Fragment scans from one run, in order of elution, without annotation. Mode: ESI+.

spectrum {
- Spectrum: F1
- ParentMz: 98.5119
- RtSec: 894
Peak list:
87.004 999 / 96.009 769 / 90.948 76 / 78.003 48 / 97.008 46 / 95.014 25 / 86.010 21 / 93.952 16 /
87.932 13 / 87.087 12 / 86.951 11 / 92.948 11
}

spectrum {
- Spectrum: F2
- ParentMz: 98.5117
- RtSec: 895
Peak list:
87.004 999 / 96.009 801 / 97.010 52 / 78.000 44 / 94.996 19 / 86.944 17 / 93.114 17 / 89.958 14 /
94.080 14 / 96.973 13 / 96.948 11
}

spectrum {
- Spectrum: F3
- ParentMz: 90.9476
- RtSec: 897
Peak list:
87.004 999 / 88.001 943 / 77.999 886 / 78.998 408
}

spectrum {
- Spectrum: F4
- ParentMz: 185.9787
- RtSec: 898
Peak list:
181.950 999 / 159.967 590 / 163.941 454 / 90.946 381 / 145.930 354 / 146.961 291 / 160.970 286 / 89.941 186 /
114.965 182 / 148.960 168 / 155.979 168 / 118.942 159 / 182.949 150 / 115.963 145 / 107.952 132 / 141.958 132 /
135.948 127 / 117.978 118
}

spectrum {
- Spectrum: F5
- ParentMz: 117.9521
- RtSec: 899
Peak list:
87.003 999 / 113.963 487 / 96.010 322 / 97.008 233 / 90.946 207 / 108.959 152 / 89.004 144 / 110.958 135 /
88.002 127 / 78.930 102 / 99.947 97 / 103.944 89 / 109.945 85 / 86.005 72 / 115.963 72 / 111.967 63 /
89.939 55
}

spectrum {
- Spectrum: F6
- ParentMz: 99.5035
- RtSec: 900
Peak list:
87.004 999 / 96.009 467 / 88.004 62 / 78.008 44 / 91.949 30
}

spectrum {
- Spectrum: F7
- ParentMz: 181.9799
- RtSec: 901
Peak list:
159.967 999 / 141.941 216 / 113.963 189 / 89.939 150 / 149.971 136 / 156.942 128 / 148.975 123 / 90.947 119 /
130.966 114 / 147.966 114 / 141.960 101 / 131.967 97 / 142.969 97 / 120.956 92 / 136.956 79 / 118.946 75 /
165.979 48
}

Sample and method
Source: Citrus sinensis
Instrument: maXis 4G
Study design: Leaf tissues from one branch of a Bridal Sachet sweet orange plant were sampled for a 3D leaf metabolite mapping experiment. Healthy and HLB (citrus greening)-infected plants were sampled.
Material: leaf
Extract: ethanol (100%)
Data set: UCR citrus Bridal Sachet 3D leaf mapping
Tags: citrus, orange, HLB, greening, leaf
